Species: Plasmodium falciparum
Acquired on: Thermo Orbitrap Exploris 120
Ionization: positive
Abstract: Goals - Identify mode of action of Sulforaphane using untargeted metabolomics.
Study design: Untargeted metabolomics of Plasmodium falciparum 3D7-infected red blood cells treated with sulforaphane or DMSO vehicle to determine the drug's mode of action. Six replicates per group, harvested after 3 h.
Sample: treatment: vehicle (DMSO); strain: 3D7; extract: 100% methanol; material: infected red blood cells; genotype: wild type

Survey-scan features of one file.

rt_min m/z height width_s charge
2.64 671.925 3.2e6 13 -
2.64 665.976 3.0e6 21 3
2.64 664.420 2.9e6 10 -
2.64 656.192 2.5e6 10 -
2.66 766.538 8.8e6 90 -
2.66 641.006 4.3e6 17 -
2.66 667.522 4.1e6 13 -
2.66 641.106 3.8e6 20 -
2.66 632.401 3.7e6 11 -
2.66 671.825 3.6e6 14 -
2.66 640.905 3.6e6 6 -
2.66 667.221 3.6e6 9 -
2.66 665.865 3.0e6 13 3
2.66 685.432 2.8e6 19 -
2.66 676.094 2.7e6 7 -
2.66 670.868 2.5e6 6 3
2.66 651.412 2.4e6 28 -
2.66 648.319 2.3e6 9 -
2.67 663.019 5.4e6 10 -
2.67 690.435 5.2e6 5 -
2.67 662.919 4.2e6 23 -
2.67 671.091 3.0e6 16 -
2.67 689.334 2.9e6 12 -
2.67 743.542 2.9e6 120 -
2.67 760.629 2.6e6 20 -
2.67 644.407 2.4e6 11 -
2.69 658.516 5.1e6 10 -
2.69 649.911 4.2e6 19 -
2.69 658.616 4.0e6 12 -
2.69 663.119 3.5e6 13 -
2.69 645.208 3.3e6 19 -
2.69 672.025 3.0e6 16 -
2.69 670.979 3.0e6 25 -
2.69 656.304 2.8e6 7 -
2.69 675.648 2.5e6 16 3
2.69 623.395 2.4e6 25 -
2.69 651.190 2.4e6 14 -
2.70 836.616 1.1e7 97 -
2.70 645.308 4.7e6 10 -
2.70 654.214 4.5e6 22 -
2.70 767.542 4.4e6 93 -
2.70 636.403 4.3e6 23 -
2.70 680.874 4.2e6 5 -
2.70 680.429 4.0e6 16 -
2.70 649.610 3.4e6 26 -
2.70 675.871 3.3e6 17 -
2.70 632.101 3.3e6 6 -
2.70 695.438 3.1e6 17 -
2.70 661.084 3.0e6 5 -
2.70 724.788 3.0e6 13 -
2.70 640.805 2.9e6 9 -
2.70 645.108 2.9e6 21 -
2.70 690.769 2.9e6 13 -
2.70 676.026 2.8e6 15 -
2.70 680.651 2.8e6 22 -
2.70 662.719 2.7e6 18 -
2.70 640.405 2.6e6 10 -
2.70 623.295 2.5e6 25 1
2.70 646.520 2.4e6 14 -
2.70 628.398 2.4e6 15 -
2.72 658.717 4.6e6 8 -
2.72 676.126 3.5e6 23 -
2.72 684.932 3.2e6 23 -
2.72 676.227 3.1e6 18 -
2.72 689.234 2.8e6 16 -
2.72 710.002 2.6e6 10 -
2.72 690.323 2.5e6 15 3
2.73 685.032 3.7e6 10 -
2.73 661.196 3.7e6 13 -
2.73 685.544 3.3e6 15 3
2.73 667.121 3.1e6 19 -
2.73 627.597 2.9e6 8 -
2.73 644.316 2.8e6 10 -
2.75 666.087 4.1e6 15 -
2.75 645.408 3.7e6 21 -
2.75 632.000 2.7e6 28 -
2.75 693.838 2.7e6 5 -
2.75 653.913 2.5e6 15 -
2.76 811.604 1.2e7 97 -
2.76 645.509 4.8e6 5 -
2.76 654.314 4.4e6 11 -
2.76 695.327 3.1e6 19 -
2.76 675.760 3.0e6 15 -
2.76 693.738 2.5e6 13 -
2.76 627.898 2.4e6 16 -
2.76 644.226 2.4e6 9 -
2.78 649.711 3.7e6 16 -
2.78 671.724 3.5e6 18 -
2.78 689.435 3.4e6 6 -
2.78 685.766 3.3e6 18 -
2.79 667.322 5.5e6 4 -
2.79 656.081 2.4e6 16 3
2.81 837.620 4.8e6 105 1
2.81 667.421 4.5e6 5 -
2.81 680.630 4.0e6 7 -
2.81 773.589 3.5e6 59 -
2.81 632.201 3.3e6 8 -
2.81 689.560 2.7e6 49 -
2.81 700.330 2.5e6 22 3
2.81 689.334 2.3e6 9 -
2.82 654.013 3.6e6 21 -
2.82 636.502 3.0e6 8 -
2.82 680.730 2.9e6 18 -
2.82 646.409 2.8e6 22 -
2.84 636.603 3.9e6 21 -
2.84 714.895 2.4e6 19 -
2.86 676.427 3.3e6 19 -
2.86 705.222 2.3e6 10 -
2.87 720.555 7.7e6 82 -
2.87 760.539 3.9e6 100 -
2.87 730.575 3.3e6 139 1
2.87 656.527 2.7e6 22 -
2.89 84.510 2.6e7 29 -
2.89 746.570 2.4e7 155 -
2.89 685.133 3.2e6 17 -
2.90 658.416 4.2e6 19 -
2.90 760.630 3.4e6 10 -
2.93 812.617 1.0e7 132 -
2.93 742.539 6.3e6 120 -
2.93 640.314 2.8e6 13 -
2.96 760.585 5.7e8 117 1
2.96 734.570 1.3e8 117 -
2.96 703.575 4.0e7 67 1
2.96 84.622 1.2e7 33 -
2.96 772.585 7.1e6 95 -
2.96 81.619 6.0e6 88 -
2.96 721.558 3.4e6 87 -
2.96 701.560 3.1e6 47 -
2.96 675.544 3.1e6 53 -
2.98 786.601 1.0e8 120 1
2.98 736.576 1.3e7 115 1
2.98 747.573 1.1e7 157 -
2.98 87.401 4.5e6 64 -
2.98 84.733 3.0e6 84 -
3.01 627.798 2.8e6 32 -
3.02 735.573 5.3e7 123 -
3.02 87.625 5.6e6 30 -
3.02 717.526 4.2e6 107 -
3.04 202.078 6.5e6 109 -
3.05 81.731 2.4e6 121 -
3.07 84.510 2.6e7 15 -
3.14 684.932 2.4e6 10 -
3.19 87.625 5.9e6 20 -
3.22 207.159 2.6e7 16 1
3.22 224.186 8.8e6 15 1
3.23 84.622 1.0e7 14 -
3.26 251.185 8.2e6 15 -
3.26 228.196 5.5e6 19 -
3.26 496.340 3.4e6 18 -
3.26 400.342 2.8e6 21 1
3.30 244.191 3.7e6 6 -
3.30 226.180 3.7e6 8 1
3.33 453.845 2.9e6 13 -
3.33 90.091 2.4e6 5 -
3.33 237.170 2.4e6 9 -
3.36 340.260 3.4e7 14 2
3.36 75.502 4.5e6 9 -
3.37 679.512 9.6e7 9 1
3.37 696.538 3.1e6 9 1
3.39 453.344 2.5e8 5 1
3.39 599.402 3.1e7 5 1
3.39 470.370 1.3e7 5 1
3.39 300.202 6.3e6 4 -
3.39 636.336 5.9e6 5 1
3.39 242.102 3.6e6 4 -
3.39 283.175 3.5e6 3 -
3.39 344.228 2.6e6 4 -
3.40 373.233 3.2e8 5 1
3.40 462.349 1.8e7 5 2
3.40 476.250 1.4e7 4 1
3.40 530.282 1.4e7 4 1
3.40 239.149 9.1e6 4 1
3.40 361.140 6.6e6 4 -
3.40 372.249 4.4e6 4 -
3.40 355.223 3.6e6 4 -
3.40 413.288 3.1e6 4 2
3.40 256.176 2.4e6 4 -
3.40 393.223 2.4e6 4 -
3.42 227.175 5.3e7 16 -
3.43 349.265 1.1e7 10 2
3.43 697.522 6.4e6 9 1
3.48 84.622 1.1e7 8 -
3.48 228.179 6.4e6 16 1
3.48 369.352 5.7e6 23 -
3.48 171.113 2.7e6 62 -
3.51 84.510 2.2e7 6 -
3.51 87.625 6.0e6 5 -
3.51 769.558 3.9e6 138 -
3.58 716.523 9.1e6 107 -
3.58 748.587 7.1e6 129 -
3.58 87.625 7.0e6 4 -
3.58 744.590 5.1e6 130 1
3.58 87.401 4.1e6 6 -
3.60 84.622 1.1e7 4 -
3.60 752.560 5.2e6 136 -
3.61 212.095 2.6e7 22 -
3.63 84.510 2.3e7 15 -
3.63 719.542 1.4e7 129 -
3.63 813.620 5.7e6 132 -
3.64 87.625 7.3e6 5 -
3.64 745.558 5.4e6 143 -
3.72 744.555 1.1e7 150 -
3.72 87.736 3.6e6 60 -
3.75 718.539 3.1e7 141 -
3.75 84.622 9.9e6 7 -
3.76 768.554 7.9e6 136 -
3.78 774.601 2.4e7 134 1
3.83 84.622 9.4e6 18 -
3.83 636.557 3.2e6 68 -
3.84 87.625 7.6e6 11 -
3.90 212.095 3.0e7 70 -
3.92 753.562 3.0e6 120 -
3.92 776.608 3.0e6 141 -
3.96 84.510 2.0e7 13 -
3.96 87.401 3.6e6 47 -
3.98 87.625 8.4e6 13 -
3.98 749.590 3.4e6 123 -
3.98 746.603 2.5e6 129 -
4.02 87.736 4.1e6 20 -
4.04 639.576 2.8e6 75 -
4.05 117.139 2.9e6 60 -
4.15 84.622 7.8e6 11 -
4.15 764.608 5.0e6 131 -
4.16 87.736 4.3e6 14 -
4.22 79.021 2.4e6 16 -
4.25 84.510 1.7e7 5 -
4.28 612.557 4.4e6 63 -
4.34 788.616 2.0e8 144 1
4.34 763.604 1.9e7 148 -
4.34 84.622 7.3e6 16 -
4.34 791.626 4.5e6 135 1
4.34 87.736 4.3e6 14 -
4.34 79.021 3.6e6 7 -
4.37 638.572 6.6e6 75 -
4.37 648.629 5.7e6 82 -
4.39 790.623 2.4e7 143 -
4.39 640.589 3.9e6 61 1
4.51 87.625 8.0e6 4 -
4.62 79.021 5.9e6 8 -
4.62 649.633 2.8e6 78 -
4.63 87.625 8.4e6 41 -
4.63 87.736 4.1e6 11 -
4.63 816.648 2.6e6 105 -
4.80 87.736 3.2e6 37 -
4.83 79.021 6.8e6 15 -
5.14 84.510 5.9e6 6 -
5.14 924.801 3.2e6 88 -
5.18 896.770 3.2e6 80 1
5.20 898.786 4.8e6 87 -
5.20 900.801 3.9e6 89 1
5.20 922.786 2.6e6 81 -
5.29 874.786 4.6e6 88 -
5.30 872.770 3.5e6 84 -
5.30 130.159 2.9e6 24 -
5.32 876.801 5.8e6 91 -
5.32 850.786 2.5e6 74 -
5.36 902.817 3.2e6 86 -
5.36 899.789 3.2e6 83 -
5.36 875.789 3.0e6 85 -
5.38 877.805 3.4e6 93 -
5.46 130.159 4.1e6 9 -
5.46 144.982 2.7e6 12 -
5.53 79.021 9.0e6 64 -
5.53 144.982 2.4e6 40 -
5.64 130.159 4.7e6 11 -
5.71 130.159 5.1e6 8 -
5.71 790.560 5.0e6 81 1
5.73 81.045 2.8e6 83 -
5.83 84.510 3.7e6 7 -
5.83 788.545 2.6e6 72 -
6.08 81.045 2.9e6 24 -
6.09 813.684 5.8e7 106 1
6.09 787.669 2.2e7 33 1
6.09 731.606 8.9e6 24 1
6.09 401.265 7.4e6 68 -
6.09 79.021 7.3e6 9 1
6.09 675.544 4.8e6 13 1
6.09 841.716 3.5e6 69 1
6.09 90.410 2.7e6 76 -
6.11 703.575 5.7e7 18 1
6.11 815.699 5.0e7 39 1
6.11 811.669 6.1e6 172 1
6.11 689.560 3.6e6 14 1
6.11 785.653 3.5e6 49 -
6.11 701.560 3.0e6 21 1
6.11 759.638 2.8e6 31 1
6.11 78.176 2.7e6 20 -
6.12 801.685 4.2e6 35 1
6.12 426.358 2.9e6 8 -
6.12 428.373 2.5e6 8 1
6.15 75.613 5.9e6 4 -
6.15 400.342 3.5e6 7 1
6.17 75.502 2.9e7 3 -
6.18 453.343 2.2e9 5 1
6.18 387.249 1.7e8 5 1
6.18 470.370 1.2e8 5 1
6.18 496.340 6.3e6 5 1
6.18 524.371 3.7e6 6 1
6.18 480.344 2.9e6 5 1
6.18 484.386 2.9e6 5 -
6.18 671.724 2.8e6 4 -
6.20 679.511 1.2e9 5 1
6.20 227.175 2.4e8 5 1
6.20 75.502 5.9e7 4 -
6.20 696.538 4.0e7 5 1
6.20 75.613 2.4e7 5 -
6.20 613.417 2.1e7 5 1
6.20 475.326 7.6e6 5 1
6.20 202.078 7.2e6 6 1
6.20 75.725 4.4e6 5 -
6.20 524.298 3.6e6 3 -
6.20 466.330 3.2e6 5 1
6.20 656.415 2.5e6 5 -
6.22 79.021 2.4e7 4 -
6.22 453.845 2.1e7 6 1
6.22 530.282 1.9e7 5 1
6.22 905.680 8.1e6 5 1
6.22 701.494 6.3e6 5 1
6.22 298.097 5.1e6 5 -
6.22 355.064 4.5e6 3 -
6.22 332.331 3.9e6 7 1
6.22 368.425 3.7e6 6 -
6.22 526.314 3.5e6 4 -
6.22 227.677 3.3e6 6 -
6.22 124.087 2.6e6 5 -
6.22 371.265 2.5e6 4 -
6.23 476.250 4.0e7 4 1
6.23 599.402 1.4e7 4 1
6.23 123.055 6.2e6 4 -
6.23 203.139 3.3e6 5 -
6.23 372.249 3.3e6 4 -
6.23 526.372 3.2e6 4 -
6.23 302.305 2.6e6 8 -
6.25 340.260 1.4e8 20 2
6.25 413.289 4.1e6 4 2
6.25 615.180 2.6e6 9 1
6.28 762.601 8.4e6 33 -
6.29 130.159 7.8e6 8 1
6.31 787.605 4.0e6 44 -
6.43 130.159 7.4e6 20 -
6.44 170.081 1.9e7 10 1
6.50 269.161 2.9e6 16 -
6.56 118.086 3.2e6 20 -
6.56 144.982 2.4e6 57 -
6.67 247.144 4.4e7 14 1
6.69 188.071 5.8e6 14 1
6.87 75.502 3.7e6 28 -
7.05 215.139 9.5e6 23 1
7.05 302.150 8.1e6 24 -
7.11 90.091 2.6e6 56 1
7.14 343.161 3.4e6 16 -
7.20 414.235 9.8e6 14 1
7.30 218.139 8.7e6 12 1
7.30 171.113 3.3e6 69 -
7.30 90.091 2.9e6 13 -
7.34 374.237 6.7e6 31 -
7.40 373.233 3.2e7 39 -
7.42 90.091 2.8e6 15 -
7.43 241.155 9.9e6 15 1
7.49 343.198 9.8e6 17 1
7.51 75.502 3.6e6 12 -
7.54 229.155 6.6e6 14 1
7.54 581.297 3.0e6 15 1
7.60 349.265 3.3e6 42 -
7.66 225.098 3.5e6 15 1
7.68 212.095 7.2e7 75 -
7.68 90.091 2.7e6 7 -
7.74 655.297 7.5e6 17 1
7.77 417.198 2.6e7 17 1
7.78 90.091 2.5e6 10 -
7.80 75.502 3.5e6 5 -
7.80 239.098 3.4e6 9 -
7.80 276.101 3.3e6 14 1
7.81 166.086 2.0e7 13 1
7.81 120.081 3.2e6 7 1
7.83 404.185 1.4e7 12 1
7.86 137.046 2.6e6 3 -
7.89 224.128 4.9e6 27 -
7.89 262.165 3.8e6 13 1
7.89 75.502 3.6e6 5 -
7.97 137.046 6.7e7 8 1
7.98 678.349 3.0e6 19 1
8.00 75.502 3.3e6 15 -
8.01 440.251 1.8e7 17 1
8.06 137.046 6.8e7 9 -
8.09 239.098 7.6e6 15 -
8.10 240.106 4.3e6 12 -
8.18 239.112 9.2e6 26 1
8.21 239.098 1.1e7 14 -
8.21 75.502 2.9e6 13 -
8.22 204.123 5.2e7 14 1
8.22 202.078 7.0e6 33 -
8.22 240.103 6.8e6 24 -
8.24 239.106 1.7e9 25 1
8.24 477.205 4.8e8 25 1
8.24 715.304 7.5e7 25 1
8.24 371.204 3.5e6 15 -
8.24 79.479 3.5e6 19 -
8.25 834.353 5.2e6 23 2
8.27 953.904 5.4e6 24 2
